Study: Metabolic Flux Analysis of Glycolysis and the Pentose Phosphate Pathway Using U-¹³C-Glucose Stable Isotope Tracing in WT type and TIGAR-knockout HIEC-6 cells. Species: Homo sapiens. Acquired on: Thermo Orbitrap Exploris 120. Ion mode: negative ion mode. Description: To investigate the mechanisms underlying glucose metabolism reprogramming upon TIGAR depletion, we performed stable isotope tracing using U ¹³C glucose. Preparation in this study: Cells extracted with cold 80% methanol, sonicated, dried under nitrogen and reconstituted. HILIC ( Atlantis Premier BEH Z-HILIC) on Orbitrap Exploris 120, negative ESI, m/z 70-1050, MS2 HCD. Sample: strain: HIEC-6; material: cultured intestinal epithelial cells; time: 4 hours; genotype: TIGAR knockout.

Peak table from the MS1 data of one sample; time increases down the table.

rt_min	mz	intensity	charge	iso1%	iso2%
1.11	283.9952	1.7e5	-	-	-
1.11	159.9392	4.8e5	-	-	-
1.11	114.9493	2.7e5	-	-	-
1.12	101.0608	4.2e5	-	-	-
1.13	118.9269	2.4e5	-	-	-
1.13	163.8403	5.9e5	-	-	-
1.14	120.0316	1.6e5	-	-	-
1.14	117.9287	8.8e5	-	-	-
1.14	223.0284	1.8e6	-	-	-
1.14	142.9249	3.0e5	-	-	-
1.14	167.8344	2.0e5	-	-	-
1.15	168.9894	5.7e5	-	-	-
1.15	160.9355	1.1e6	-	-	-
1.15	159.9392	4.6e5	-	-	-
1.16	115.0401	2.5e5	-	-	-
1.17	163.8403	5.7e5	-	-	-
1.17	114.9341	3.9e5	-	-	-
1.18	144.8664	1.9e5	-	-	-
1.18	168.9893	4.7e5	-	-	-
1.19	146.9660	3.6e5	-	-	-
1.19	134.0472	4.8e5	1	7	-
1.21	146.9662	3.3e5	-	-	-
1.21	142.9249	2.7e5	-	-	-
1.22	85.0043	2.5e5	-	-	-
1.22	621.3055	1.8e5	-	-	-
1.22	234.9758	1.1e6	-	-	-
1.22	114.9341	3.8e5	-	-	-
1.22	191.9838	2.5e5	-	-	-
1.23	141.0170	1.1e6	-	-	-
1.23	599.3204	7.1e5	1	30	-
1.23	168.9894	4.9e5	-	-	-
1.23	522.2838	3.1e5	-	-	-
1.24	82.9541	7.3e5	-	-	-
1.24	84.9512	2.4e5	-	-	-
1.24	92.9280	2.1e5	-	-	-
1.26	235.9737	1.7e6	-	-	-
1.26	234.9758	1.1e6	-	-	-
1.26	165.8373	4.5e5	-	-	-
1.27	114.9341	3.6e5	-	-	-
1.28	234.9758	1.1e6	-	-	-
1.28	619.2889	5.1e5	-	-	-
1.28	163.8403	4.7e5	-	-	-
1.28	168.9895	4.5e5	-	-	-
1.28	160.9355	1.0e6	-	-	-
1.28	144.8664	1.8e5	-	-	-
1.29	620.2923	1.8e5	-	-	-
1.31	154.9474	2.3e5	-	-	-
1.31	235.9736	1.7e6	-	-	-
1.31	117.9288	7.8e5	-	-	-
1.32	92.9280	2.2e5	-	-	-
1.32	181.0506	1.8e5	1	15	-
1.32	168.9893	4.5e5	-	-	-
1.32	165.8373	4.1e5	-	-	-
1.33	136.8917	7.1e5	-	-	-
1.33	223.0284	1.6e6	-	-	-
1.33	597.3046	4.5e5	-	-	-
1.33	172.9579	1.7e5	-	-	-
1.34	163.8403	3.8e5	-	-	-
1.34	198.0884	2.0e5	-	-	-
1.35	226.8303	3.0e5	-	-	-
1.35	172.9579	1.6e5	-	-	-
1.35	126.9050	1.1e6	-	-	-
1.36	114.9341	3.4e5	-	-	-
1.36	198.0884	3.0e5	1	10	-
1.37	235.9736	1.8e6	-	-	-
1.37	234.9758	1.2e6	-	-	-
1.37	191.9838	2.6e5	-	-	-
1.37	160.9355	9.9e5	-	-	-
1.37	165.8373	3.2e5	-	-	-
1.37	279.0389	2.7e5	1	14	35
1.38	160.9358	8.8e5	-	-	-
1.38	243.0622	8.8e5	1	11	-
1.38	200.0564	1.8e5	-	-	-
1.38	168.9896	3.7e5	-	-	-
1.39	119.9470	3.1e5	-	-	-
1.40	135.0313	5.3e5	1	8	-
1.40	191.9838	2.4e5	1	18	-
1.41	235.9737	1.8e6	-	-	-
1.41	114.9341	4.0e5	-	-	-
1.41	154.9474	2.3e5	-	-	-
1.42	234.9758	1.2e6	-	-	-
1.42	118.9269	2.5e5	-	-	-
1.42	160.9355	9.6e5	-	-	-
1.42	112.0516	2.0e5	-	-	-
1.44	142.9249	2.5e5	-	-	-
1.44	73.0295	2.0e5	-	-	-
1.44	121.0295	6.1e5	1	7	-
1.44	154.9474	2.2e5	-	-	-
1.45	141.0169	1.1e6	-	-	-
1.45	92.9280	2.2e5	-	-	-
1.45	192.0666	1.6e5	1	15	-
1.46	160.9357	8.7e5	-	-	-
1.46	211.9193	1.5e5	-	-	-
1.46	94.9251	1.5e5	-	-	-
1.47	114.9493	2.4e5	-	-	-
1.47	141.0169	1.2e6	-	-	-
1.48	234.9758	1.2e6	-	-	-
1.48	160.9357	9.1e5	-	-	-
1.49	163.8403	2.8e5	-	-	-
1.50	143.9914	1.7e5	-	-	-
1.51	117.9288	7.2e5	-	-	-
1.52	234.9915	2.0e5	1	8	-
1.52	271.9404	2.6e5	-	-	-
1.53	160.9355	8.9e5	-	-	-
1.53	211.9292	2.1e5	-	-	-
1.53	201.0255	1.9e5	-	-	-
1.54	209.0455	4.5e5	1	13	-
1.55	142.9249	2.4e5	-	-	-
1.55	114.9493	2.2e5	-	-	-
1.56	114.9341	2.9e5	-	-	-
1.56	117.9290	5.1e5	-	-	-
1.56	143.9914	1.7e5	-	-	-
1.56	146.9660	1.6e6	-	-	-
1.56	136.8917	5.5e5	-	-	-
1.56	208.1190	1.8e5	1	11	-
1.57	235.9737	1.8e6	-	-	-
1.57	190.8593	3.5e5	-	-	-
1.57	146.8634	2.8e5	-	-	-
1.57	192.8563	2.3e5	-	-	-
1.57	106.9183	2.3e5	-	-	-
1.58	171.8853	1.7e6	-	-	-
1.58	161.9136	6.2e5	-	-	-
1.58	219.8753	3.5e5	-	-	-
1.58	225.9266	5.6e5	-	-	-
1.59	173.8823	5.0e5	-	-	-
1.59	245.8881	1.9e5	-	-	-
1.59	401.8986	6.0e5	-	-	-
1.59	672.8053	1.8e5	-	-	-
1.60	247.8984	5.7e5	-	-	-
1.60	168.9894	5.1e5	-	-	-
1.60	486.8763	4.5e5	-	-	-
1.60	502.8501	2.7e5	-	-	-
1.60	417.8727	2.6e5	-	-	-
1.60	73.0295	2.5e5	-	-	-
1.60	245.8864	2.5e5	-	-	-
1.60	656.8317	1.9e5	-	-	-
1.60	202.0788	1.3e6	1	12	-
1.60	249.8920	1.2e6	-	-	-
1.60	225.9266	1.2e6	-	-	-
1.60	231.9435	6.7e5	-	-	-
1.60	201.9061	5.6e5	-	-	-
1.60	235.8438	3.1e5	-	-	-
1.60	587.8278	2.6e5	-	-	-
1.61	203.0866	8.1e5	-	-	-
1.61	161.9136	6.4e5	-	-	-
1.61	201.0710	4.3e5	1	25	18
1.61	571.8539	3.0e5	-	-	-
1.61	316.9212	3.0e5	-	-	-
1.61	241.9227	2.2e5	-	-	-
1.61	456.8389	1.8e5	-	-	-
1.61	240.9249	2.7e5	-	-	-
1.61	371.8612	2.0e5	-	-	-
1.61	216.8804	4.4e5	-	-	-
1.61	218.8759	1.8e5	-	-	-
1.62	217.8782	1.0e6	-	-	-
1.62	125.8924	4.3e5	-	-	-
1.62	115.9207	2.4e5	-	-	-
1.63	144.8664	3.5e5	-	-	-
1.63	190.8593	3.3e5	-	-	-
1.63	191.9838	3.0e5	-	-	-
1.63	146.8634	2.8e5	-	-	-
1.63	192.8563	2.2e5	-	-	-
1.63	119.9470	1.5e5	-	-	-
1.64	134.8947	1.5e6	-	-	-
1.64	136.8917	5.2e5	-	-	-
1.64	168.9894	4.1e5	-	-	-
1.64	119.9470	2.9e5	-	-	-
1.64	143.9914	2.2e5	-	-	-
1.65	160.9358	6.9e5	-	-	-
1.65	229.9298	2.7e5	-	-	-
1.65	271.9404	2.5e5	-	-	-
1.65	135.8948	1.9e5	-	-	-
1.65	163.8403	1.6e5	-	-	-
1.65	114.9493	1.8e5	-	-	-
1.65	85.0295	1.6e5	-	-	-
1.66	154.9474	2.2e5	-	-	-
1.66	118.9269	1.9e5	-	-	-
1.67	114.9341	2.9e5	-	-	-
1.67	117.9287	6.3e5	-	-	-
1.69	234.9758	1.5e6	-	-	-
1.69	143.9914	1.8e5	-	-	-
1.69	136.8917	4.1e5	-	-	-
1.69	192.0610	2.3e5	1	7	-
1.70	160.9357	7.7e5	-	-	-
1.70	92.9280	1.8e5	-	-	-
1.70	117.9287	6.1e5	-	-	-
1.70	192.0610	2.9e5	1	6	-
1.70	148.0438	1.6e5	-	-	-
1.71	190.0543	6.9e5	1	9	5
1.71	116.9725	3.4e5	-	-	-
1.71	160.9355	7.7e5	-	-	-
1.72	234.9758	1.6e6	-	-	-
1.72	135.8948	1.5e5	-	-	-
1.73	178.0510	1.8e5	-	-	-
1.74	168.9897	2.8e5	-	-	-
1.75	114.9341	2.8e5	-	-	-
1.75	141.0169	1.4e6	-	-	-
1.75	160.9355	7.8e5	-	-	-
1.76	136.8917	3.4e5	-	-	-
1.76	201.0255	2.9e5	-	-	-
